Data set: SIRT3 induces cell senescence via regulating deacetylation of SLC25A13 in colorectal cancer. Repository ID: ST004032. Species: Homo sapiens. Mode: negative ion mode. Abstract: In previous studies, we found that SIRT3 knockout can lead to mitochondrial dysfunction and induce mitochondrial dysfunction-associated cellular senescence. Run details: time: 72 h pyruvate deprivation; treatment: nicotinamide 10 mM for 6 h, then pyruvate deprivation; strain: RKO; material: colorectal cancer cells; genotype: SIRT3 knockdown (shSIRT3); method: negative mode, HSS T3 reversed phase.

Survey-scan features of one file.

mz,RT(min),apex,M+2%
127.0746,9.38,1.3e6,-
343.2044,9.38,6.5e5,-
179.0333,9.38,6.3e5,-
165.0540,9.38,4.4e5,-
270.9899,9.38,4.3e5,-
241.1069,9.38,2.2e5,-
135.0433,9.39,3.7e5,-
239.0763,9.39,1.8e5,-
400.1895,9.41,7.4e5,-
207.0649,9.41,2.0e5,-
475.1188,9.43,6.0e5,-
397.1761,9.43,3.6e5,-
392.1847,9.43,3.6e5,-
429.1133,9.43,2.4e5,-
502.2212,9.43,1.9e5,-
204.0651,9.43,1.7e5,-
305.0951,9.43,1.7e5,-
345.1839,9.43,1.6e5,-
414.0961,9.43,1.5e5,-
136.0498,9.44,1.2e6,-
451.0250,9.44,1.2e6,22
122.0341,9.44,9.6e5,-
155.0444,9.44,4.7e5,-
373.0824,9.44,4.2e5,-
273.1234,9.44,3.5e5,-
97.0389,9.44,2.6e5,-
189.0765,9.44,2.4e5,-
94.0028,9.44,2.1e5,-
135.0181,9.44,2.0e5,-
496.0225,9.44,2.0e5,-
173.0551,9.44,2.0e5,-
317.1162,9.44,2.0e5,-
81.0440,9.44,1.9e5,-
196.0712,9.44,1.7e5,-
323.1059,9.44,1.7e5,-
95.0232,9.46,8.6e5,-
82.0280,9.46,7.6e5,-
164.0448,9.46,5.7e5,-
345.1113,9.46,4.6e5,-
123.0545,9.46,4.0e5,-
91.0283,9.46,3.3e5,-
178.0605,9.46,2.4e5,-
257.0954,9.46,2.1e5,-
236.9286,9.46,1.8e5,-
154.0604,9.46,1.8e5,-
113.0589,9.46,1.7e5,-
189.1116,9.48,7.6e5,-
303.1372,9.48,2.3e5,-
332.2178,9.48,2.0e5,-
618.3041,9.48,1.7e5,-
387.0018,9.49,7.9e5,-
389.0021,9.49,3.1e5,-
573.2943,9.49,1.8e5,-
175.0958,9.49,1.6e5,-
1038.0179,9.51,7.4e5,-
448.1530,9.51,3.1e5,-
244.0272,9.51,2.2e5,-
287.0212,9.53,1.1e6,-
125.0953,9.53,4.7e5,-
209.0780,9.53,4.5e5,-
193.0490,9.53,3.5e5,-
157.0852,9.55,3.1e5,-
289.0214,9.55,1.9e5,-
377.0833,9.56,3.2e5,-
333.0902,9.58,5.6e5,-
401.0763,9.58,3.7e5,-
574.2781,9.60,2.6e5,-
343.2112,9.60,1.7e5,-
214.1434,9.63,7.9e5,-
542.2158,9.63,7.4e5,-
215.0335,9.63,1.7e5,-
337.1217,9.66,2.9e5,-
247.0212,9.66,2.4e5,-
221.0806,9.66,2.3e5,-
131.0347,9.66,2.0e5,-
177.0765,9.66,1.8e5,-
149.0590,9.66,1.6e5,-
324.9639,9.68,6.8e5,-
110.0422,9.68,2.4e5,-
199.0458,9.68,1.5e5,-
498.9775,9.70,1.5e5,-
269.1206,9.71,2.2e5,-
243.1226,9.71,2.0e5,-
244.0636,9.75,2.9e5,-
249.0215,9.75,2.8e5,-
245.8935,9.75,1.8e5,-
144.0549,9.75,1.8e5,-
454.1096,9.78,2.0e6,7
321.1905,9.78,2.4e5,-
199.0960,9.80,5.4e5,-
144.0436,9.81,8.4e5,-
386.2104,9.81,2.9e5,-
207.0106,9.81,2.5e5,-
212.0913,9.83,3.7e5,-
229.1431,9.83,1.5e5,-
145.0851,9.85,1.9e6,-
226.1070,9.85,1.6e6,-
371.0579,9.85,6.2e5,-
374.2532,9.88,2.5e5,-
421.1851,9.88,1.7e5,-
272.1129,9.88,1.5e5,-
401.0762,9.90,3.6e5,-
200.0914,9.90,2.4e5,-
602.3093,9.93,1.3e6,-
359.1269,9.95,7.4e5,-
105.0439,9.95,1.8e5,-
131.0348,9.95,1.7e5,-
150.0655,9.96,3.4e5,-
163.0383,9.96,2.8e5,-
260.0917,9.98,1.5e6,-
543.2473,9.98,4.1e5,-
91.0282,9.98,3.2e5,-
124.0497,10.00,4.7e5,-
124.8893,10.00,1.6e5,-
480.2968,10.00,1.6e5,-
228.1591,10.03,1.5e6,-
112.0497,10.03,3.1e5,-
169.0853,10.03,2.1e5,-
416.2462,10.05,4.1e5,-
337.1855,10.05,2.6e5,-
120.0184,10.05,2.1e5,-
357.2204,10.07,7.2e5,-
159.1009,10.07,4.3e5,-
148.9372,10.07,2.4e5,-
216.0686,10.08,2.6e5,-
301.2121,10.08,1.5e5,-
171.1009,10.10,4.3e5,-
91.0281,10.12,3.2e5,-
370.1678,10.13,1.1e6,-
193.0490,10.13,6.3e5,-
283.1361,10.13,4.5e5,-
475.1592,10.13,1.5e5,-
393.1112,10.15,4.1e5,-
299.9179,10.15,1.9e5,-
150.0001,10.17,1.4e6,-
273.1333,10.17,9.5e5,-
241.0493,10.17,7.0e5,-
459.1644,10.17,3.5e5,-
93.0327,10.17,3.3e5,-
104.0235,10.17,2.0e5,-
138.0178,10.18,2.0e6,-
137.0225,10.18,1.7e6,9
213.1117,10.20,5.3e5,-
173.1165,10.20,3.6e5,-
138.0654,10.20,3.1e5,-
369.2267,10.25,6.8e5,-
526.2209,10.27,1.2e6,-
365.1161,10.28,1.9e6,-
464.1841,10.28,2.9e5,-
91.0282,10.28,2.8e5,-
371.2425,10.28,2.7e5,-
536.2062,10.28,1.9e5,-
205.0339,10.30,1.5e5,-
225.1118,10.32,3.0e5,-
228.9928,10.32,1.7e5,-
226.1071,10.33,8.6e5,-
91.0282,10.33,3.0e5,-
152.0335,10.35,1.7e5,-
498.2881,10.35,1.6e5,-
289.1004,10.37,5.2e5,-
192.0472,10.38,2.0e6,-
260.0916,10.38,5.9e5,-
604.3252,10.38,2.1e5,-
504.2697,10.38,2.0e5,-
527.3541,10.40,1.1e6,-
285.1250,10.40,4.7e5,-
590.3443,10.40,1.7e5,-
82.0392,10.40,1.7e5,-
132.8660,10.42,1.8e6,-
134.8632,10.42,1.0e6,-
310.1623,10.42,8.0e5,-
342.0994,10.42,6.0e5,-
388.1048,10.42,5.6e5,-
737.5064,10.42,5.1e5,-
296.1127,10.42,4.6e5,-
426.1436,10.42,3.9e5,-
278.1516,10.42,2.9e5,-
305.1705,10.42,2.5e5,-
225.1482,10.42,2.0e5,-
275.1676,10.42,2.0e5,-
540.3634,10.42,1.6e5,-
96.8357,10.43,3.3e5,-
491.1910,10.43,2.3e5,-
159.1008,10.45,5.2e5,-
526.1633,10.47,1.9e6,-
412.3164,10.47,8.1e5,-
123.9001,10.47,5.2e5,-
248.5804,10.48,3.5e5,-
510.3184,10.48,3.5e5,-
528.2923,10.52,3.8e5,-
131.0348,10.52,1.9e5,-
255.1161,10.53,8.2e5,-
248.0963,10.53,4.7e5,-
438.2874,10.53,3.4e5,-
311.0920,10.53,2.0e5,-
114.0542,10.53,1.6e5,-
114.9344,10.53,1.5e5,-
685.1979,10.55,1.1e6,-
183.1374,10.55,2.1e5,-
128.8762,10.55,1.7e5,-
227.1275,10.57,7.9e5,-
255.0651,10.57,5.0e5,-
443.1693,10.57,4.9e5,-
221.0805,10.57,1.7e5,-
253.1434,10.57,1.7e5,-
244.1364,10.60,1.2e6,-
248.0788,10.60,1.1e6,-
136.8613,10.60,5.7e5,-
635.2582,10.60,2.6e5,-
169.9270,10.60,2.1e5,-
540.3638,10.60,2.1e5,-
226.0681,10.60,1.9e5,-
313.1634,10.60,1.5e5,-
465.3162,10.62,2.9e5,-
579.3389,10.63,1.6e5,-
376.2688,10.65,3.1e5,-
181.9722,10.67,3.0e5,-
285.2060,10.67,2.6e5,-
554.3076,10.67,1.7e5,-
165.9773,10.68,1.2e6,-
263.8764,10.68,4.5e5,-
265.8739,10.68,2.5e5,-
141.0175,10.68,1.6e5,-
219.0497,10.68,1.5e5,-
443.1692,10.70,1.3e6,-
489.1751,10.70,1.0e6,-
657.3877,10.70,9.0e5,-
183.0030,10.70,6.6e5,-
154.9887,10.70,2.8e5,-
529.2750,10.70,1.8e5,-
623.2575,10.70,1.6e5,-
85.0276,10.70,1.5e5,-
857.5148,10.71,5.1e5,-
151.0382,10.71,2.9e5,-
765.5807,10.71,1.6e5,-
132.8660,10.73,1.9e6,-
229.1431,10.73,8.7e5,-
167.9299,10.73,4.9e5,-
387.2850,10.75,5.9e5,-
475.1959,10.75,3.3e5,-
658.3917,10.75,3.1e5,-
91.0282,10.75,2.6e5,-
887.5536,10.75,2.3e5,-
681.2563,10.75,2.0e5,-
510.2881,10.75,1.7e5,-
497.1652,10.75,1.7e5,-
557.3184,10.77,2.0e6,-
609.3195,10.77,7.7e5,-
612.2585,10.77,7.4e5,-
152.0335,10.77,7.0e5,-
256.1907,10.77,3.9e5,-
205.9356,10.77,2.9e5,-
592.2994,10.77,2.0e5,-
539.9283,10.77,1.8e5,-
564.3286,10.77,1.8e5,-
687.5425,10.77,1.6e5,-
251.1275,10.77,1.5e5,-
1035.6597,10.78,1.6e6,22
686.2581,10.78,1.3e6,53
464.3132,10.78,1.1e6,-
203.9380,10.78,4.1e5,-
640.2532,10.78,3.5e5,-
353.2318,10.78,3.4e5,-
135.0831,10.78,2.6e5,-
973.6224,10.78,2.3e5,-
180.9219,10.78,1.9e5,-
531.2713,10.78,1.5e5,-
491.1907,10.80,1.8e6,-
578.2841,10.80,2.6e5,-
685.2551,10.80,2.3e5,-
601.3239,10.80,2.2e5,-
540.7385,10.80,2.1e5,-
635.3349,10.80,1.7e5,-
192.0650,10.80,1.6e5,-
163.0383,10.80,1.6e5,-
327.2164,10.80,1.5e5,-
931.6124,10.81,1.9e5,-
608.3156,10.83,2.0e6,-
481.3106,10.83,1.0e6,-
540.2946,10.83,7.4e5,-
578.3567,10.83,4.5e5,-
584.3552,10.83,3.1e5,-
610.3220,10.83,1.8e5,-
559.2848,10.83,1.7e5,-
572.3182,10.83,1.5e5,-
253.1433,10.85,9.0e5,-
129.9739,10.85,4.3e5,-
690.2547,10.85,2.9e5,-
540.3843,10.85,2.6e5,-
613.2613,10.85,2.5e5,-
255.2315,10.85,2.4e5,-
182.0078,10.85,2.3e5,-
309.1729,10.86,6.8e5,-
883.5308,10.88,8.3e5,-
787.5296,10.88,6.9e5,-
528.2713,10.88,6.9e5,-
89.3985,10.88,1.9e5,-
468.2711,10.90,1.1e6,-
445.1848,10.90,4.5e5,-
638.2742,10.90,1.9e5,-
482.2589,10.90,1.7e5,-
126.0178,10.90,1.6e5,-
517.1334,10.90,1.6e5,-
429.0783,10.91,2.6e5,-
149.0589,10.91,2.0e5,-
885.5459,10.93,1.1e6,-
258.1521,10.93,8.2e5,-
173.1165,10.93,6.8e5,-
484.2653,10.93,3.3e5,-
858.5184,10.93,2.6e5,-
260.9150,10.93,2.2e5,-
409.2343,10.93,2.1e5,-
556.3233,10.95,2.1e6,-
200.1177,10.95,1.5e6,-
269.1384,10.95,1.0e6,-
324.1988,10.95,6.7e5,-
760.5107,10.95,5.4e5,-
169.0853,10.95,2.9e5,-
590.3442,10.95,1.6e5,-
209.9176,10.95,1.5e5,-
297.2422,10.95,1.5e5,-
555.2709,10.96,5.5e5,-
558.2813,10.96,5.2e5,-
481.0401,10.96,4.3e5,-
811.5292,10.96,3.9e5,-
764.5215,10.96,1.8e5,-
172.0601,10.96,1.6e5,-
343.0709,10.98,1.1e6,-
297.1181,10.98,1.0e6,-
329.2320,10.98,9.2e5,-
600.3215,10.98,8.3e5,-
251.1128,10.98,5.9e5,-
540.3637,10.98,1.8e5,-
439.1510,11.00,8.8e5,-
96.8356,11.00,5.2e5,-
441.1477,11.00,3.1e5,-
227.1276,11.00,2.8e5,-
346.2948,11.00,1.8e5,-
284.1856,11.00,1.6e5,-
169.9270,11.00,1.6e5,-
213.0138,11.00,1.5e5,-
786.5260,11.01,1.4e6,-
835.5293,11.01,1.3e6,-
438.2978,11.01,8.0e5,-
810.5260,11.01,7.8e5,-
886.5496,11.01,6.4e5,-
312.1709,11.01,5.3e5,-
612.3489,11.01,2.8e5,-
197.8064,11.01,2.7e5,-
865.4988,11.01,1.7e5,-
141.0175,11.01,1.5e5,-
289.0680,11.03,7.9e5,-
716.4114,11.03,3.8e5,-
367.0104,11.03,3.6e5,-
172.0784,11.03,2.6e5,-
177.0903,11.03,2.3e5,-
369.0110,11.03,2.2e5,-
311.2216,11.03,1.8e5,-
122.0309,11.03,1.8e5,-
447.0891,11.04,2.9e5,-
195.8092,11.04,2.2e5,-
742.4271,11.04,1.7e5,-
243.1588,11.06,1.5e6,-
266.1502,11.06,3.6e5,-
595.2868,11.06,3.5e5,-
91.0282,11.06,2.9e5,-
494.2869,11.06,2.0e5,-
185.1167,11.06,1.8e5,-
112.0214,11.06,1.7e5,-
99.0432,11.06,1.6e5,-
104.0235,11.06,1.5e5,-
187.1323,11.08,3.7e5,-
397.2248,11.08,2.7e5,-
380.2192,11.09,6.7e5,-
582.3386,11.09,3.0e5,-
526.2554,11.09,2.9e5,-
439.3006,11.09,2.3e5,-
181.0701,11.09,2.3e5,-
145.0851,11.09,1.9e5,-
130.0855,11.09,1.6e5,-
270.2063,11.11,1.6e6,-
470.2870,11.11,4.6e5,-
133.0124,11.11,1.5e5,-
286.1284,11.13,9.8e5,-
422.2296,11.13,5.8e5,-
554.2867,11.13,3.2e5,-
206.0629,11.13,2.6e5,-
468.2712,11.14,4.1e5,-
507.2708,11.14,3.8e5,-
530.2841,11.14,3.2e5,-
445.1848,11.14,3.0e5,-
558.3317,11.14,2.6e5,-
833.6032,11.14,2.6e5,-
287.0878,11.14,2.4e5,-
583.2854,11.14,1.9e5,-
562.2221,11.14,1.9e5,-
164.0335,11.14,1.8e5,-
112.0021,11.14,1.5e5,-
491.1906,11.16,8.4e5,-
836.5327,11.16,4.6e5,-
